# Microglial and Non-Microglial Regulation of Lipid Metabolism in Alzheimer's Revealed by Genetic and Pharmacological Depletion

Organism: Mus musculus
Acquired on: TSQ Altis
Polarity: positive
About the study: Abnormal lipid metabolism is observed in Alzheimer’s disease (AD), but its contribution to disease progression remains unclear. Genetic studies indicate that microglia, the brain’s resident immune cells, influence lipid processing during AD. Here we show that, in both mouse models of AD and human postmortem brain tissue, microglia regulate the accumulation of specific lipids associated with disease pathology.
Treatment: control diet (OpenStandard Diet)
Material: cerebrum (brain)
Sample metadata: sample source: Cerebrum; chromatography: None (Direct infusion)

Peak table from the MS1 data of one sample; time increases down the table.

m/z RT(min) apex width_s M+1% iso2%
970.3 5.44 2.0e5 10 91 -
999.5 5.44 1.9e5 10 - -
949.0 5.44 1.9e5 21 - -
724.8 5.45 4.0e5 10 - -
846.3 5.45 3.3e5 9 - -
896.6 5.45 2.5e5 26 - -
997.7 5.45 2.4e5 7 - -
979.2 5.45 2.0e5 10 - -
959.0 5.45 2.0e5 15 - -
936.2 5.45 1.9e5 30 - -
952.1 5.45 1.8e5 22 76 -
749.2 5.46 3.9e5 13 - -
852.6 5.46 3.2e5 17 - -
643.1 5.46 2.9e5 3 - -
874.7 5.46 2.5e5 65 - -
689.1 5.46 2.3e5 11 - -
909.8 5.46 2.1e5 28 - -
942.5 5.46 2.1e5 13 - -
902.6 5.46 2.0e5 43 - -
982.1 5.46 2.0e5 13 - -
989.7 5.46 1.9e5 35 - -
636.6 5.46 1.8e5 18 - -
908.6 5.46 1.8e5 31 - -
672.9 5.48 3.8e5 28 - -
825.7 5.48 3.1e5 6 - -
871.2 5.48 2.9e5 13 - -
685.7 5.48 2.7e5 19 - -
986.5 5.48 2.0e5 20 - -
884.1 5.48 1.9e5 5 - -
726.4 5.49 2.4e5 10 - -
944.1 5.49 2.3e5 3 - -
712.0 5.49 2.2e5 4 - -
928.4 5.49 1.9e5 3 - -
606.9 5.49 1.7e5 18 - -
984.3 5.49 1.7e5 5 - -
827.7 5.50 3.3e5 12 - -
924.2 5.50 3.0e5 19 - -
876.7 5.50 2.6e5 26 - -
624.4 5.50 2.1e5 56 - -
972.1 5.50 1.9e5 15 - -
925.9 5.50 1.9e5 43 - -
949.9 5.50 1.9e5 43 - -
778.5 5.52 5.9e5 19 - -
710.6 5.52 4.0e5 24 - -
883.7 5.52 2.7e5 31 - -
861.6 5.52 2.3e5 26 - -
652.1 5.52 2.1e5 10 - -
862.1 5.52 2.0e5 11 - -
931.7 5.52 1.8e5 34 - -
907.8 5.52 1.8e5 7 - -
997.2 5.52 1.8e5 17 - -
924.7 5.52 1.7e5 22 - -
977.5 5.52 1.7e5 14 - -
725.8 5.53 3.3e5 13 - -
941.4 5.53 2.6e5 20 - -
930.4 5.53 2.1e5 5 - -
952.9 5.53 1.8e5 4 93 -
650.7 5.53 1.8e5 17 - -
721.5 5.54 2.8e5 63 - -
663.1 5.54 2.4e5 13 - -
638.1 5.54 2.2e5 23 - -
986.7 5.54 2.1e5 19 - -
622.4 5.54 2.1e5 305 - -
969.0 5.54 2.0e5 45 - -
939.6 5.54 2.0e5 21 - -
860.8 5.54 2.0e5 10 - -
607.4 5.54 1.8e5 25 - -
904.7 5.54 1.8e5 25 - -
937.1 5.54 1.8e5 14 - -
730.2 5.56 3.1e5 7 - -
921.7 5.56 2.7e5 13 67 -
918.6 5.56 2.1e5 19 - -
967.6 5.56 1.9e5 14 - -
998.5 5.56 1.9e5 13 - -
881.1 5.56 1.9e5 30 - -
984.9 5.56 1.8e5 9 - -
621.2 5.56 1.8e5 6 - -
837.5 5.57 5.4e5 3 - -
911.7 5.57 2.7e5 31 - -
845.8 5.57 2.6e5 6 - -
621.4 5.57 2.5e5 51 - -
933.5 5.57 1.9e5 24 - -
963.0 5.57 1.8e5 22 - -
889.8 5.60 2.1e5 8 - -
968.3 5.60 2.1e5 50 - -
919.1 5.60 1.8e5 29 74 -
962.1 5.60 1.8e5 6 - -
856.4 5.60 1.8e5 4 - -
987.5 5.60 1.7e5 10 - -
826.8 5.61 2.2e5 9 - -
910.4 5.61 1.9e5 16 - -
988.4 5.61 1.9e5 6 - -
989.9 5.61 1.9e5 47 - -
677.0 5.61 1.8e5 10 - -
995.7 5.62 4.6e5 7 42 -
994.7 5.62 3.0e5 9 - -
992.0 5.62 2.7e5 11 - -
993.8 5.62 2.3e5 23 - -
727.1 5.62 2.1e5 15 - -
948.0 5.62 1.7e5 22 - -
854.1 5.64 2.9e5 10 - -
823.2 5.64 2.5e5 7 - -
997.8 5.64 2.1e5 18 - -
703.0 5.64 1.7e5 23 - -
881.7 5.65 2.9e5 32 - -
864.2 5.65 2.3e5 6 - -
892.0 5.65 2.2e5 6 - -
902.9 5.65 2.0e5 9 - -
973.9 5.65 2.0e5 32 - -
748.0 5.66 3.8e5 7 - -
942.8 5.66 2.8e5 35 - -
897.4 5.66 2.1e5 7 - -
909.3 5.66 2.0e5 20 - -
985.1 5.66 2.0e5 39 - -
953.6 5.66 1.9e5 11 - -
945.0 5.66 1.8e5 10 - -
671.0 5.68 2.3e5 11 - -
653.1 5.68 2.2e5 6 - -
712.3 5.68 2.1e5 9 - -
985.9 5.68 2.1e5 34 - -
640.9 5.68 2.0e5 13 - -
666.5 5.68 1.7e5 316 - -
853.1 5.70 1.8e5 8 - -
885.7 5.72 7.1e5 14 - -
661.8 5.72 2.3e5 9 - -
662.6 5.72 2.2e5 15 - -
895.5 5.72 2.1e5 14 - -
965.5 5.72 2.0e5 21 - -
984.3 5.72 1.9e5 27 - -
992.6 5.72 1.8e5 30 - -
750.9 5.73 3.5e5 6 - -
668.3 5.73 1.9e5 5 - -
994.1 5.73 1.7e5 6 - -
985.5 5.74 2.2e5 14 - -
611.1 5.74 1.9e5 6 - -
906.7 5.74 1.8e5 5 - -
970.1 5.76 2.3e5 20 - -
936.6 5.76 2.0e5 16 - -
933.7 5.76 2.0e5 18 - -
951.5 5.76 1.9e5 9 - -
824.2 5.77 2.7e5 5 - -
860.6 5.78 2.6e5 36 - -
676.4 5.78 2.5e5 28 - -
868.6 5.78 2.3e5 45 - -
889.6 5.78 2.2e5 27 - -
946.1 5.78 1.8e5 15 - -
877.7 5.80 2.6e5 12 - -
969.6 5.80 2.3e5 26 - -
719.9 5.80 2.3e5 6 - -
641.5 5.80 2.1e5 18 - -
637.1 5.80 2.0e5 19 - -
986.9 5.80 2.0e5 10 - -
638.6 5.80 1.8e5 28 - -
973.0 5.80 1.8e5 8 - -
875.9 5.80 1.7e5 25 - -
778.4 5.81 5.0e5 6 - -
896.2 5.81 2.4e5 6 - -
923.7 5.81 2.4e5 38 71 -
991.1 5.81 1.9e5 46 - -
642.5 5.81 1.8e5 38 - -
958.7 5.81 1.7e5 23 - -
715.0 5.82 2.5e5 14 - -
867.8 5.82 2.3e5 16 - -
907.4 5.82 1.9e5 14 - -
959.5 5.82 1.7e5 29 - -
920.3 5.84 1.7e5 16 - -
779.4 5.85 4.1e5 6 - -
903.7 5.85 3.4e5 6 71 -
640.5 5.85 2.5e5 15 - -
982.6 5.85 2.0e5 49 - -
671.1 5.85 1.9e5 6 - -
858.1 5.86 2.4e5 9 87 -
876.8 5.86 2.3e5 17 - -
913.2 5.86 2.2e5 18 - -
955.6 5.86 2.2e5 16 - -
699.3 5.86 1.9e5 14 - -
906.6 5.86 1.7e5 19 - -
749.6 5.88 4.2e5 34 - -
971.3 5.88 2.3e5 19 - -
912.2 5.88 2.2e5 20 - -
860.2 5.88 2.2e5 13 - -
625.2 5.88 2.1e5 11 - -
938.7 5.88 2.0e5 38 - -
638.1 5.88 1.9e5 12 - -
845.4 5.89 2.4e5 4 - -
885.1 5.89 2.3e5 12 - -
702.1 5.89 1.8e5 12 - -
873.9 5.91 2.4e5 8 - -
713.1 5.91 1.9e5 13 - -
668.6 5.91 1.8e5 11 - -
929.2 5.91 1.7e5 18 - -
671.5 5.92 3.3e5 50 - -
862.2 5.92 2.1e5 6 - -
984.6 5.92 1.9e5 51 - -
933.4 5.93 3.1e5 7 90 -
932.6 5.93 2.8e5 25 - -
869.7 5.93 2.7e5 17 - -
825.2 5.93 2.3e5 5 - -
931.2 5.93 2.0e5 14 - -
714.2 5.93 1.9e5 22 - -
